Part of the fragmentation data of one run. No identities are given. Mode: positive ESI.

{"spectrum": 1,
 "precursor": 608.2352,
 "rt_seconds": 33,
 "masses": [403.136,138.054,168.066,182.044,608.235,404.145,590.216,385.120,492.220,287.122],
 "heights": [100.0,80.7,50.1,20.8,20.5,15.0,14.6,14.3,13.1,12.5]}

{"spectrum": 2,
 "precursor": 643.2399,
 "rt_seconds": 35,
 "masses": [643.248,423.147,405.134,425.162,196.074,302.101,568.356,503.158,408.190,565.138],
 "heights": [100.0,17.3,16.4,10.3,9.8,9.6,8.8,8.5,7.9,7.4]}

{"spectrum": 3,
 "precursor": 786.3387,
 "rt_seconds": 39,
 "masses": [622.028,221.103,120.080,203.092,166.082,441.193,540.009,143.069,383.157,786.330],
 "heights": [100.0,64.5,29.6,28.8,26.7,18.7,15.0,12.1,12.0,10.8]}

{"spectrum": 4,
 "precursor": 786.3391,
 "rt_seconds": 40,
 "masses": [622.027,221.102,166.085,623.038,441.197,203.090,143.070,185.079,383.159,786.341],
 "heights": [100.0,65.6,30.9,26.9,23.7,22.2,14.7,14.7,12.6,11.9]}

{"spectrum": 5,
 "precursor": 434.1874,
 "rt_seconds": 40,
 "masses": [434.189,120.080,201.066,323.159,166.081,417.169,306.136,289.174,169.097,392.174],
 "heights": [100.0,7.7,5.7,5.3,5.1,4.8,4.7,4.2,3.8,3.7]}

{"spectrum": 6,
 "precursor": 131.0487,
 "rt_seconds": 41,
 "masses": [103.053,86.095,131.050,84.957,104.057,84.077,84.902,113.962],
 "heights": [100.0,26.8,21.0,6.5,6.0,4.9,3.2,3.1]}

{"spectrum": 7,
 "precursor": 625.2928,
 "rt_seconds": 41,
 "masses": [622.029,623.029,166.085,540.006,120.080,455.988,245.937,331.956,475.995,143.071],
 "heights": [100.0,27.3,14.3,8.0,4.2,3.4,3.3,3.3,3.2,3.1]}

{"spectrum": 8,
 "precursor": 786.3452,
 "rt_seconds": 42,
 "masses": [622.029,221.103,203.091,623.032,143.069,166.087,120.081,441.197,185.080,442.208],
 "heights": [100.0,42.6,27.3,24.6,24.3,20.9,14.7,12.5,7.6,7.2]}

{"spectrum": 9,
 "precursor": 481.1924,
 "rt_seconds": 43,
 "masses": [481.189,371.065,166.086,238.079,267.130,250.945,397.168,166.053,216.088,439.868],
 "heights": [100.0,5.6,4.9,4.6,4.5,4.1,4.1,4.0,4.0,4.0]}

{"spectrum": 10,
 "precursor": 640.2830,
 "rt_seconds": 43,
 "masses": [279.146,221.097,120.079,203.091,185.082,143.069,166.091,583.244,625.208,535.672],
 "heights": [100.0,74.4,69.2,69.2,53.0,39.3,39.3,39.3,38.5,33.3]}

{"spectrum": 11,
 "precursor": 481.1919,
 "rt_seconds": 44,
 "masses": [481.188,120.081,463.177,479.162,252.056,204.087,197.997,240.023,202.078,260.090],
 "heights": [100.0,11.1,10.1,8.2,7.2,7.1,6.8,6.4,6.3,6.1]}

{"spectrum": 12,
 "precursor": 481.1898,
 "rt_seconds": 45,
 "masses": [481.189,111.043,367.362,362.165,331.119,390.173,261.065,262.134,267.065,157.139],
 "heights": [100.0,7.4,6.7,6.3,6.1,6.1,5.5,5.5,5.2,5.0]}

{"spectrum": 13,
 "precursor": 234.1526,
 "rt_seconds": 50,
 "masses": [132.100,215.142,187.140,234.151,192.033,75.063,146.026,86.096,206.071,215.102],
 "heights": [100.0,63.7,52.8,51.1,21.3,18.3,18.0,16.0,13.8,13.2]}

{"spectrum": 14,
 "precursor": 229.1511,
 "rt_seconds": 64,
 "masses": [229.151,186.065,126.100,148.079,152.081,192.104,209.084,163.943,182.124,204.992],
 "heights": [100.0,12.8,12.5,9.8,9.5,9.0,8.4,8.2,7.9,7.6]}

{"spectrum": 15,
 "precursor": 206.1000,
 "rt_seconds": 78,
 "masses": [188.071,146.059,159.093,144.079,143.073,118.064,142.066,189.070,130.074,170.063],
 "heights": [100.0,49.8,12.0,9.3,7.6,6.2,4.5,4.3,3.6,3.5]}

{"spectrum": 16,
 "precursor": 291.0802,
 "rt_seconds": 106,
 "masses": [289.087,291.083,231.085,289.043,221.068,177.044],
 "heights": [100.0,19.8,7.7,3.7,3.2,3.0]}

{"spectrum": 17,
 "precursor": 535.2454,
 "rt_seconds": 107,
 "masses": [297.090,261.130,298.101],
 "heights": [100.0,11.3,11.3]}

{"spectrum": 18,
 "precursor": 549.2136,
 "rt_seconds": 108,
 "masses": [297.093,298.095,275.113,299.111,276.113],
 "heights": [100.0,16.9,11.7,4.8,4.3]}

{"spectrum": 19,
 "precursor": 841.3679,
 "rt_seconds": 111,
 "masses": [221.101,203.091,143.069,441.193,127.039,222.101,204.098,183.087,145.048,383.153],
 "heights": [100.0,55.4,44.6,42.2,14.5,13.2,12.0,11.7,9.0,9.0]}

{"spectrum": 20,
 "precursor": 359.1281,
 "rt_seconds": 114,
 "masses": [359.126,269.095,116.068,86.098,215.137,340.182,295.065,338.999,340.151,137.045],
 "heights": [100.0,48.5,40.2,20.3,18.6,16.9,16.3,16.3,15.9,15.0]}

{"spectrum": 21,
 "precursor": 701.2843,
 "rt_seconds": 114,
 "masses": [701.285,644.004,129.056,85.032,522.226,117.049,203.102,225.107,556.087,239.087],
 "heights": [100.0,16.9,11.6,10.7,10.7,9.6,9.6,8.9,8.9,8.7]}

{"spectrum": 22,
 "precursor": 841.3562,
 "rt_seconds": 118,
 "masses": [143.069,279.145,203.091,221.102,383.150,161.082,261.133,183.089,185.083,85.026],
 "heights": [100.0,54.4,42.1,40.5,26.5,20.2,16.8,16.3,15.9,10.3]}

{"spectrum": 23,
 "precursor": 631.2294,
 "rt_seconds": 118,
 "masses": [631.230,301.085,321.103,168.061,628.730,350.117,240.075,155.071,292.079,559.847],
 "heights": [100.0,30.1,23.2,19.8,17.9,16.6,15.7,15.1,14.7,12.2]}

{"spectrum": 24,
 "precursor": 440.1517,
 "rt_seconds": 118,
 "masses": [440.155,301.088,240.068,230.084,368.161,358.120,337.065,292.079,173.128,232.141],
 "heights": [100.0,19.7,16.2,13.4,11.3,10.8,10.4,10.2,9.5,9.3]}

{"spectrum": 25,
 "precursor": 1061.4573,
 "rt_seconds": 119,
 "masses": [143.069,185.081,203.093,279.143,383.153,221.099,155.068,280.146,441.192,384.149],
 "heights": [100.0,41.9,41.9,33.6,29.9,26.6,16.1,15.1,14.9,13.6]}

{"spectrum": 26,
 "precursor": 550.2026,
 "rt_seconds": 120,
 "masses": [550.205,548.297,330.115,350.128,440.159,441.156,331.123,202.052,295.084,215.105],
 "heights": [100.0,15.2,15.0,14.5,13.9,13.7,11.7,9.9,8.8,8.4]}

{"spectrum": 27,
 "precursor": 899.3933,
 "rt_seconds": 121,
 "masses": [203.091,279.140,185.079,143.071,221.098,127.079,646.716,85.026,144.071,626.648],
 "heights": [100.0,56.8,55.6,43.8,37.3,16.1,15.8,14.6,13.7,13.7]}

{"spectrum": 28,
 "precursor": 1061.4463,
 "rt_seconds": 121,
 "masses": [221.100,143.069,279.143,203.092,383.156,441.196,185.079,603.250,661.290,384.158],
 "heights": [100.0,87.7,83.2,78.7,60.0,46.5,39.0,25.4,20.8,18.7]}

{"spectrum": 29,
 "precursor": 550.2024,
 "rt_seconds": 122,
 "masses": [550.201,143.072,127.037,350.120,330.107,259.046,173.042,159.048,109.025,302.097],
 "heights": [100.0,17.0,11.4,10.8,8.6,8.4,8.1,8.0,7.7,7.7]}

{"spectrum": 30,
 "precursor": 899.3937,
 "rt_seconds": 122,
 "masses": [279.145,185.080,143.069,441.190,221.100,204.092,442.205,203.088,405.138,130.032],
 "heights": [100.0,50.0,41.6,34.1,29.9,23.7,21.3,17.4,14.7,14.4]}

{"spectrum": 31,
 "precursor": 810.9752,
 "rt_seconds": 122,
 "masses": [188.091,170.081,608.232,138.053,421.141,128.071,204.085,405.161,168.065,189.093],
 "heights": [100.0,71.8,48.1,26.5,23.8,18.5,18.1,17.1,16.4,14.1]}

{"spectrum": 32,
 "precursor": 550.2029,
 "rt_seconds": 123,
 "masses": [550.196,350.121,269.094,249.090,217.036,330.103,361.082,143.070,185.073,511.275],
 "heights": [100.0,25.3,20.4,19.3,14.2,13.7,11.7,11.3,10.6,10.6]}

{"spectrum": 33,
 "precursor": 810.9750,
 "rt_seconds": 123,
 "masses": [188.091,170.081,138.053,608.231,168.067,126.055,421.143,405.149,218.065,128.070],
 "heights": [100.0,61.2,48.9,47.1,21.3,19.1,17.1,15.9,15.7,15.2]}

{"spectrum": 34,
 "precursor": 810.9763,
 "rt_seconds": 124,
 "masses": [188.092,608.230,138.054,170.080,168.063,204.086,128.071,218.067,609.229,126.054],
 "heights": [100.0,64.1,53.6,53.6,24.1,23.9,23.0,21.6,17.8,16.5]}

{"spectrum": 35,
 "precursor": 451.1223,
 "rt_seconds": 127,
 "masses": [451.122,331.172,195.061,448.240,255.104,239.079,413.243,279.145,283.115,99.027],
 "heights": [100.0,14.8,3.2,2.6,2.4,2.2,2.2,2.0,2.0,1.9]}

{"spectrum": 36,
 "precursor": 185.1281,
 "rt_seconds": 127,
 "masses": [185.126,126.092,83.084,127.093,86.094,126.064,152.960,163.938,143.958,147.113],
 "heights": [100.0,79.5,23.9,12.2,9.3,9.3,8.8,8.5,6.6,6.4]}

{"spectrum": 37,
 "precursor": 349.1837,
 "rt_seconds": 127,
 "masses": [349.182,347.120,161.076,347.184,154.065,173.072,227.199,132.076,133.067,130.047],
 "heights": [100.0,12.5,9.2,7.3,7.2,7.2,6.7,6.5,6.5,6.1]}

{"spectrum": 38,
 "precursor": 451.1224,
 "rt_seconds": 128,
 "masses": [451.121,449.149,331.184,449.204,359.125,177.014,120.080,335.109,133.089,231.069],
 "heights": [100.0,11.4,8.8,6.6,5.6,5.5,5.1,4.9,4.7,4.7]}

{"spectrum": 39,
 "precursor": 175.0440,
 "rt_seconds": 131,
 "masses": [175.044,155.047,146.042,133.033,126.046,142.038,113.036,129.030,111.021,135.045],
 "heights": [100.0,28.4,16.6,5.0,3.4,3.1,2.2,1.8,1.7,1.4]}

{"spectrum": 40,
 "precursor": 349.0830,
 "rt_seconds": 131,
 "masses": [349.083,221.070,177.043,291.075,115.007,163.028,195.054,239.080,159.032,247.051],
 "heights": [100.0,14.3,12.4,11.3,5.0,4.9,4.9,4.6,3.8,3.3]}

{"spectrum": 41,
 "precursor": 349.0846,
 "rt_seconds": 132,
 "masses": [349.084,221.068,347.168,291.073,177.044,171.147,159.030,199.141,115.006,133.017],
 "heights": [100.0,11.7,10.4,7.8,7.0,6.8,6.5,4.9,3.8,3.8]}

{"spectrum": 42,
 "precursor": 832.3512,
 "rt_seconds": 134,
 "masses": [143.070,221.103,203.090,185.078,279.143,441.193,383.164,97.027,204.098,188.095],
 "heights": [100.0,76.6,67.9,47.0,33.3,31.8,30.8,22.4,21.5,19.9]}

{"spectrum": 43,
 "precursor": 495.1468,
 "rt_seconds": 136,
 "masses": [495.148,375.197,180.094,493.199,413.188,267.140,265.104,416.294,177.087,183.115],
 "heights": [100.0,11.9,3.4,2.9,2.8,2.5,2.3,2.3,2.2,2.2]}

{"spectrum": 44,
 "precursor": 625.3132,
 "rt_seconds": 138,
 "masses": [622.030,625.313,623.035,607.302,540.004,247.933,289.943,331.950,477.992,558.021],
 "heights": [100.0,53.5,23.0,5.0,5.0,4.0,3.9,3.5,3.3,3.3]}

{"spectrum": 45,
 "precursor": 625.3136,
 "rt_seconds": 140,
 "masses": [622.029,625.315,623.035,540.007,607.306,289.940],
 "heights": [100.0,80.6,19.3,7.4,3.2,3.0]}

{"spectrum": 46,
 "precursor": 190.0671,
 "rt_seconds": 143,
 "masses": [190.068,161.064,126.042,139.051,148.056,138.056,168.061,152.063,133.014,167.102],
 "heights": [100.0,33.7,11.0,10.3,6.4,5.3,4.2,4.1,2.4,2.3]}

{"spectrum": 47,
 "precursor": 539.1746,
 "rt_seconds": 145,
 "masses": [539.174,419.225,437.235,420.229,439.240,537.160,438.227,231.105,151.053,234.149],
 "heights": [100.0,10.7,7.9,5.0,2.8,2.5,2.1,1.9,1.8,1.7]}

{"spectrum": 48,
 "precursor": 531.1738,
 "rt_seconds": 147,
 "masses": [451.215,437.234,452.217,432.281,393.210,438.244,528.230,453.222],
 "heights": [100.0,29.8,15.0,9.4,5.0,4.8,3.8,3.1]}

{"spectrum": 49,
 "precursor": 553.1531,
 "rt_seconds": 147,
 "masses": [473.198,553.151,474.198,475.200,453.218,550.250,551.282,551.235],
 "heights": [100.0,28.6,20.7,6.0,4.6,3.7,3.7,3.6]}

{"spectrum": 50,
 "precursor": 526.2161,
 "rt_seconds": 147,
 "masses": [446.261,429.240,103.037,447.263,133.092,430.253,432.284,524.275,147.063,148.066],
 "heights": [100.0,27.3,19.7,18.0,10.6,9.7,9.3,9.1,9.0,8.8]}

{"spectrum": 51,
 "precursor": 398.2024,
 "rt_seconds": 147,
 "masses": [398.201,102.053,384.220,396.218,207.117,235.118,103.038,229.145,277.132,352.224],
 "heights": [100.0,62.3,50.5,44.1,22.2,19.5,19.2,18.9,18.5,18.5]}

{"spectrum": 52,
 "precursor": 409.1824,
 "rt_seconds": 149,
 "masses": [407.189,349.183,409.186],
 "heights": [100.0,12.4,11.7]}

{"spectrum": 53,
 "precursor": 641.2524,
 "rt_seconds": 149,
 "masses": [371.227,133.085,372.231,89.058,156.010,271.031,177.112],
 "heights": [100.0,19.1,18.1,17.9,12.0,11.6,9.5]}

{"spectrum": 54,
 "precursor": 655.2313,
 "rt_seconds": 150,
 "masses": [385.207,271.032,386.209,156.011,133.085,103.038,89.059,272.034,177.111,387.211],
 "heights": [100.0,28.5,17.1,17.0,11.0,10.2,6.7,4.7,4.1,3.6]}

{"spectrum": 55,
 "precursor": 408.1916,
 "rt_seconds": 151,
 "masses": [408.192,349.184,350.185],
 "heights": [100.0,54.6,9.0]}

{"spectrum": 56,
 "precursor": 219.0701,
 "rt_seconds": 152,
 "masses": [219.071,190.067,168.054,146.041,161.064,181.062,155.047,139.052,148.056,159.047],
 "heights": [100.0,24.8,18.1,9.8,9.7,8.0,6.9,6.5,3.6,3.5]}

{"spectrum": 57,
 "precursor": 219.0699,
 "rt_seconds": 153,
 "masses": [219.070,190.067,168.054,148.055,146.042,155.045,139.053,177.042,181.063,161.062],
 "heights": [100.0,26.3,19.6,9.3,7.2,7.0,5.5,4.8,4.3,3.4]}

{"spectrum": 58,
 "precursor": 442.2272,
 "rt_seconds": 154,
 "masses": [442.227,439.240,440.243,102.055,385.143,428.247,87.046,133.086,103.041,229.155],
 "heights": [100.0,92.7,76.3,22.5,22.1,17.8,15.1,11.5,9.0,8.9]}

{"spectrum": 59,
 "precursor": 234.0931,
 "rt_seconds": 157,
 "masses": [234.093,205.090,161.065,183.078,139.051,174.072,146.041,212.081,152.061,148.055],
 "heights": [100.0,24.8,18.9,18.4,6.3,4.9,4.0,3.7,3.6,3.5]}

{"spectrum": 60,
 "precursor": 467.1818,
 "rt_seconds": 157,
 "masses": [467.182,465.193,251.081,277.097,365.149,407.190,207.054,233.069,409.177,163.028],
 "heights": [100.0,18.8,5.1,4.1,3.9,3.9,3.6,3.4,2.9,2.6]}

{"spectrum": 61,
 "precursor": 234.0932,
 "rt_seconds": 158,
 "masses": [234.093,183.077,205.090,161.064,152.059,168.054,207.054,139.052,148.057,190.069],
 "heights": [100.0,19.9,18.0,16.7,5.6,5.0,4.8,4.6,4.5,3.8]}

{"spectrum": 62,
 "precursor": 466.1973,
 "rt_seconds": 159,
 "masses": [466.198,407.189,349.183,408.192,409.195],
 "heights": [100.0,83.3,19.7,16.4,2.7]}

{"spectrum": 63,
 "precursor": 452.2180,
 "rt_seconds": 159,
 "masses": [452.218,393.210,394.213],
 "heights": [100.0,50.1,9.4]}

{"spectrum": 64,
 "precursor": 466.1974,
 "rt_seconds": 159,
 "masses": [466.197,407.188,349.184,408.191,350.187],
 "heights": [100.0,85.5,18.9,12.7,3.1]}

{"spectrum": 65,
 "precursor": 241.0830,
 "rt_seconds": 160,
 "masses": [241.083,168.053,212.081,190.069,161.066,203.076,139.053,181.063,183.077,146.041],
 "heights": [100.0,16.2,14.1,12.3,12.3,12.1,7.2,6.8,5.9,5.4]}

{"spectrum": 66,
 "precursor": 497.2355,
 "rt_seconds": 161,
 "masses": [497.236,495.236,494.227,494.265,249.116,437.237,495.167,285.156,133.082,177.109],
 "heights": [100.0,11.0,1.8,1.8,1.7,1.3,1.3,1.2,1.1,1.0]}

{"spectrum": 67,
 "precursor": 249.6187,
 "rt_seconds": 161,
 "masses": [227.104,207.054,205.089,189.045,161.065,183.078,233.070,145.017,163.028,139.053],
 "heights": [100.0,53.4,36.2,25.7,25.3,25.3,24.6,18.5,15.9,10.6]}

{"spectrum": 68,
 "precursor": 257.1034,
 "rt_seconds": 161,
 "masses": [257.104,147.038,204.069,235.089,182.061,148.040,160.044,138.024,249.050,233.985],
 "heights": [100.0,54.2,40.9,28.5,27.6,22.0,18.6,18.0,17.0,15.2]}

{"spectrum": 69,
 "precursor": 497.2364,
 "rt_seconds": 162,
 "masses": [495.241,437.236,497.242],
 "heights": [100.0,11.6,6.0]}

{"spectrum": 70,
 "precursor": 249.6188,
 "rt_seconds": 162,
 "masses": [227.103,161.066,205.091,207.054,163.027,183.080,189.045,174.070,233.068,181.040],
 "heights": [100.0,61.3,53.2,46.6,32.6,31.0,29.5,23.3,22.8,18.5]}

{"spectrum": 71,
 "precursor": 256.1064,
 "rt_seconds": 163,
 "masses": [256.107,183.078,205.091,161.064,227.105,146.042,203.074,168.054,139.052,233.068],
 "heights": [100.0,15.8,14.5,12.0,11.7,6.1,5.4,5.0,5.0,4.7]}

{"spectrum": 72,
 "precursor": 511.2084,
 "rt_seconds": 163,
 "masses": [511.208,509.221,251.080,451.213,233.069,207.054,277.095,189.044,321.118,409.174],
 "heights": [100.0,27.1,6.1,4.8,4.7,4.0,3.8,1.9,1.8,1.6]}

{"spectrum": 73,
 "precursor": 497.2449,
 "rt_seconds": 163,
 "masses": [495.241,437.236,497.245],
 "heights": [100.0,12.4,4.9]}

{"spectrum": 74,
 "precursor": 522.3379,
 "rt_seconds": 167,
 "masses": [503.306,520.333,133.085,89.059,177.111,504.310,221.137,505.311,522.339,265.164],
 "heights": [100.0,91.6,47.3,46.6,24.1,23.7,7.3,5.4,5.1,4.2]}

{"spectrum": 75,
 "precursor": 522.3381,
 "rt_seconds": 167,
 "masses": [503.306,520.332,133.085,89.059,177.111,504.309,221.138,522.338,505.311,265.164],
 "heights": [100.0,93.3,47.0,44.4,23.8,23.0,8.4,5.6,5.3,4.6]}

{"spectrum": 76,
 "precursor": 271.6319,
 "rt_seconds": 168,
 "masses": [249.117,207.056,251.080,210.058,189.044,163.027,161.065,227.104,205.091,211.063],
 "heights": [100.0,48.3,45.2,37.9,33.0,23.0,22.1,22.1,17.2,15.5]}

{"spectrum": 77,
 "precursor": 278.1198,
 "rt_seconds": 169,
 "masses": [278.120,161.065,227.104,205.091,168.054,183.078,181.062,146.041,139.052,159.051],
 "heights": [100.0,11.5,10.8,9.3,8.3,6.8,6.4,5.4,5.1,4.5]}

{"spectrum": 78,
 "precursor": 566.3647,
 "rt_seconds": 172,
 "masses": [564.360,547.333,133.085,89.059,548.336,177.112,566.366,221.138,549.339,265.164],
 "heights": [100.0,71.2,37.7,36.2,17.6,16.2,6.6,5.4,3.9,3.2]}

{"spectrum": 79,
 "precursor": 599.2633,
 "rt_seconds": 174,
 "masses": [597.272,599.267,539.268,540.274,481.263],
 "heights": [100.0,37.9,16.5,5.2,5.0]}

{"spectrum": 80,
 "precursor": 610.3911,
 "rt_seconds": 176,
 "masses": [608.386,591.359,133.085,89.059,592.363,177.112,610.391,221.138],
 "heights": [100.0,48.6,28.3,27.8,13.0,12.1,6.5,3.4]}

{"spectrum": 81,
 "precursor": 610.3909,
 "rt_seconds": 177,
 "masses": [608.386,591.359,133.085,89.059,177.112,592.362,610.391,221.138],
 "heights": [100.0,47.7,32.2,31.5,13.4,13.4,7.1,3.6]}

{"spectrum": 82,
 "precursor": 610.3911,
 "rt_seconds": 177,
 "masses": [608.386,591.359,133.085,89.059,592.362,177.112,610.391,221.138],
 "heights": [100.0,49.8,26.4,22.6,13.8,12.8,7.0,3.4]}

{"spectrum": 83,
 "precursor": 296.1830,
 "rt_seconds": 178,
 "masses": [133.085,89.059,177.111,102.066,124.080,80.054,155.099,146.094,221.138,142.092],
 "heights": [100.0,77.5,32.0,24.7,20.0,15.6,14.0,11.0,7.0,6.9]}

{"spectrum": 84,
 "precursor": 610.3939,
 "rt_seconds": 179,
 "masses": [608.385,591.359,133.085,89.059,592.363,177.111,610.392,87.043],
 "heights": [100.0,41.1,26.4,23.9,11.1,10.8,5.7,3.2]}

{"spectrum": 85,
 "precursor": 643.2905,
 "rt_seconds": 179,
 "masses": [643.292,641.300,583.293,525.291,584.299],
 "heights": [100.0,90.0,16.2,5.6,4.6]}

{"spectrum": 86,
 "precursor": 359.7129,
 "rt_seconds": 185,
 "masses": [89.059,133.085,166.089,188.103,177.112,351.202,144.078,210.115,340.712,351.702],
 "heights": [100.0,73.5,40.5,34.9,30.3,23.6,23.1,18.0,16.2,15.5]}

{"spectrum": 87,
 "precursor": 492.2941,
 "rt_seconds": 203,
 "masses": [89.059,133.084,483.282,177.112,221.137,188.101,199.126,480.801,483.783,232.128],
 "heights": [100.0,93.5,56.3,53.9,32.0,25.8,25.0,23.8,22.9,21.2]}

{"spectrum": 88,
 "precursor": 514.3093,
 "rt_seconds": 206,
 "masses": [89.059,133.086,177.112,505.294,502.820,210.117,505.796,221.138,188.105,503.318],
 "heights": [100.0,78.8,59.3,42.9,39.5,33.0,26.8,25.1,23.3,18.5]}

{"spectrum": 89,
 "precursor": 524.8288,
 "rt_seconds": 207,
 "masses": [133.085,89.059,177.112,221.139,243.151,199.125,523.277,265.164,524.830,155.098],
 "heights": [100.0,69.6,56.6,42.3,18.4,18.2,17.6,12.6,12.1,12.1]}

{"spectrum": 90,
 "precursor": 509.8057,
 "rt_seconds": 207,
 "masses": [133.085,103.037,89.059,177.111,221.137,147.064,207.123,508.249,87.045,502.812],
 "heights": [100.0,79.8,71.7,53.7,25.4,22.8,21.8,21.2,20.0,17.9]}

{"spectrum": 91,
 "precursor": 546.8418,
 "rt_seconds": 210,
 "masses": [133.086,89.059,177.111,221.138,545.290,243.150,546.843,155.100,199.128,265.164],
 "heights": [100.0,77.8,42.6,37.1,15.3,13.0,12.9,12.2,10.6,10.6]}

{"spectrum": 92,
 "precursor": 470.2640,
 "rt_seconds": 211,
 "masses": [470.266,345.180,346.184,344.168,285.162,272.153,468.253,166.085,286.161,180.098],
 "heights": [100.0,63.9,12.8,10.7,9.4,8.0,5.9,5.6,5.3,4.1]}

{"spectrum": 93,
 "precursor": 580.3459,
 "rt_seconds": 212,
 "masses": [133.085,89.058,568.854,177.111,571.332,569.355,577.365,571.833,580.343,577.873],
 "heights": [100.0,74.8,49.6,41.3,40.7,35.2,30.8,27.7,20.9,19.5]}

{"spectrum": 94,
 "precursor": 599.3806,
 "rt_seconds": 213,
 "masses": [590.867,599.382,133.085,591.368,89.059,177.112,593.348,591.874,221.139,582.350],
 "heights": [100.0,85.0,72.3,56.4,49.9,37.0,30.4,21.3,17.0,14.0]}

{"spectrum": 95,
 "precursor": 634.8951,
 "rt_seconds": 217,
 "masses": [133.085,177.112,89.058,221.137,633.331,634.892,124.079,626.381,265.160,131.068],
 "heights": [100.0,53.2,52.7,31.3,25.2,21.8,13.3,11.3,11.0,9.7]}

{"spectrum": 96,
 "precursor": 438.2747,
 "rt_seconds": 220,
 "masses": [89.059,133.085,177.112,155.099,180.100,102.066,221.137,124.083,188.104,190.123],
 "heights": [100.0,74.7,71.9,27.1,26.0,25.6,19.7,17.8,14.8,13.6]}

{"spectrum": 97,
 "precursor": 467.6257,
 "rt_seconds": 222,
 "masses": [133.085,89.058,177.111,221.139,80.054,155.097,199.126,124.079,243.154,146.091],
 "heights": [100.0,75.3,53.3,25.5,18.2,16.8,15.3,14.9,12.7,11.8]}

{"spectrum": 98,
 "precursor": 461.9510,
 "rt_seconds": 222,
 "masses": [133.084,89.058,177.110,155.098,124.079,199.126,221.138,146.094,80.052,102.067],
 "heights": [100.0,86.1,50.5,30.9,24.4,19.1,18.3,15.3,12.9,12.7]}

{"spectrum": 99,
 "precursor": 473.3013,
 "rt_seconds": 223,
 "masses": [89.058,133.085,177.112,215.130,155.099,221.139,80.054,144.077,166.090,188.102],
 "heights": [100.0,89.5,53.1,26.5,26.3,23.5,21.2,19.6,18.0,14.9]}

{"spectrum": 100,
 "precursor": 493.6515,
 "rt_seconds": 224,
 "masses": [89.059,133.086,177.114,221.138,155.098,102.067,124.079,146.092,166.090,199.124],
 "heights": [100.0,98.3,83.8,38.0,34.8,26.0,23.3,21.6,17.2,16.9]}

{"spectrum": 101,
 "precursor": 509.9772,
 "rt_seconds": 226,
 "masses": [89.058,133.085,177.113,221.139,102.066,188.103,243.150,155.100,199.128,124.080],
 "heights": [100.0,77.3,68.3,37.7,23.0,20.4,19.9,19.6,19.0,16.7]}

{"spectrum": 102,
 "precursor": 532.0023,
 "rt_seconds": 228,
 "masses": [133.085,177.112,89.058,221.138,199.125,102.067,144.078,155.097,146.094,124.082],
 "heights": [100.0,63.1,48.4,28.4,25.9,20.4,13.2,13.1,12.1,11.6]}

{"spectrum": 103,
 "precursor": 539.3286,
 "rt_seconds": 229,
 "masses": [133.085,89.058,177.114,124.079,221.140,199.124,155.099,243.152,215.128,265.165],
 "heights": [100.0,84.8,58.3,36.6,36.5,30.5,26.5,20.6,16.6,15.9]}

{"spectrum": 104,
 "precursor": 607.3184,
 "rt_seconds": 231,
 "masses": [180.102,607.325,303.170,317.150,315.132,301.154,181.104,133.085,482.233,177.114],
 "heights": [100.0,90.3,73.6,24.1,17.2,15.6,14.4,11.5,11.0,10.3]}

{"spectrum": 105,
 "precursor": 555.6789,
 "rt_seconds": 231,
 "masses": [133.085,89.058,221.139,430.186,177.113,155.098,87.043,265.166,215.133,102.068],
 "heights": [100.0,80.2,62.2,47.9,39.0,25.6,25.4,22.6,20.1,19.8]}

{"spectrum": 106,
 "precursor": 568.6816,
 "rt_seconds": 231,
 "masses": [133.085,89.059,177.112,155.100,102.068,221.138,124.080,199.123,146.094,243.152],
 "heights": [100.0,84.8,70.0,40.5,32.2,30.4,23.8,22.4,18.6,17.1]}

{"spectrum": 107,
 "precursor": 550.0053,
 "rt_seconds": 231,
 "masses": [177.112,133.085,89.058,221.139,155.098,124.080,243.154,547.335,80.052,199.127],
 "heights": [100.0,75.0,71.4,54.7,50.5,31.3,23.9,23.4,20.7,19.6]}

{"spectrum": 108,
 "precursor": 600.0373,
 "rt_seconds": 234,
 "masses": [89.058,133.085,177.113,221.142,87.042,243.152,103.037,215.128,199.125,144.076],
 "heights": [100.0,71.7,47.2,14.4,12.8,11.3,9.2,9.2,9.0,8.9]}

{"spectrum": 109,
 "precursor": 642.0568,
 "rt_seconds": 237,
 "masses": [133.085,89.058,177.111,221.140,642.063,124.080,146.094,243.155,117.090,265.163],
 "heights": [100.0,85.8,51.6,41.4,30.9,27.5,25.0,21.9,21.4,21.4]}

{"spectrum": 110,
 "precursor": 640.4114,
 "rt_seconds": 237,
 "masses": [133.085,177.112,89.058,221.137,199.130,146.094,637.375,482.229,80.055,87.041],
 "heights": [100.0,56.2,53.9,32.7,18.9,16.1,15.6,14.4,13.5,13.5]}

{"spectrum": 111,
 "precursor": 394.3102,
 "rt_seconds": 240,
 "masses": [394.310,379.289,380.292,392.295,194.109,333.206,160.060,342.670,217.084,218.095],
 "heights": [100.0,15.3,3.8,3.0,3.0,3.0,2.5,2.5,2.4,2.4]}

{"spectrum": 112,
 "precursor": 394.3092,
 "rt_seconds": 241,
 "masses": [394.311,379.285,380.287,137.095,251.134,324.156,392.213,303.110,377.216,185.106],
 "heights": [100.0,14.5,3.6,2.8,2.5,2.4,2.4,2.3,2.3,2.2]}

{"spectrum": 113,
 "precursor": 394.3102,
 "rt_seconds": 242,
 "masses": [394.310,379.290,380.296,392.292,207.084,381.296,227.198,182.055,287.011,161.115],
 "heights": [100.0,11.7,3.3,3.0,2.7,2.6,2.6,2.4,2.4,2.3]}

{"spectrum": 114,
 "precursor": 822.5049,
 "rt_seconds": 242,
 "masses": [822.511,215.129,89.057,303.177,259.160,171.104,221.117,133.084,787.478,216.137],
 "heights": [100.0,51.6,21.4,20.7,19.8,18.5,16.1,15.4,14.8,14.3]}

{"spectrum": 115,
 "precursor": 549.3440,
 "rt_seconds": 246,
 "masses": [549.344,300.184,299.174,301.185,425.266,547.329,225.138,424.262,285.159,302.194],
 "heights": [100.0,81.2,71.7,23.1,12.1,12.1,10.6,10.5,8.7,5.5]}

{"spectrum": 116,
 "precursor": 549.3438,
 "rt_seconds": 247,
 "masses": [549.345,300.183,299.175,425.266,301.187,547.324,424.258,225.139,271.144,242.172],
 "heights": [100.0,84.8,60.6,17.9,15.3,11.1,9.5,7.1,5.2,4.0]}

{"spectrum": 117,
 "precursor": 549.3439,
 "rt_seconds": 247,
 "masses": [549.344,299.176,300.183,425.270,301.185,424.262,241.171,133.086,225.139,285.161],
 "heights": [100.0,54.5,53.0,18.1,16.7,8.2,5.0,5.0,5.0,4.4]}

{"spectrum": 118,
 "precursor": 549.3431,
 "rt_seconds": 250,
 "masses": [549.343,300.182,299.175,301.187,424.260,425.271,547.319,426.273,225.141,285.160],
 "heights": [100.0,78.0,42.9,25.5,15.1,14.8,14.6,13.1,12.2,8.1]}

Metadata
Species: Homo sapiens
MS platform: maXis impact HD
Sample: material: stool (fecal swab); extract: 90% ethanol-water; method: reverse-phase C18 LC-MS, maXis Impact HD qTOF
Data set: American Gut Phase 1 - Metabolomics
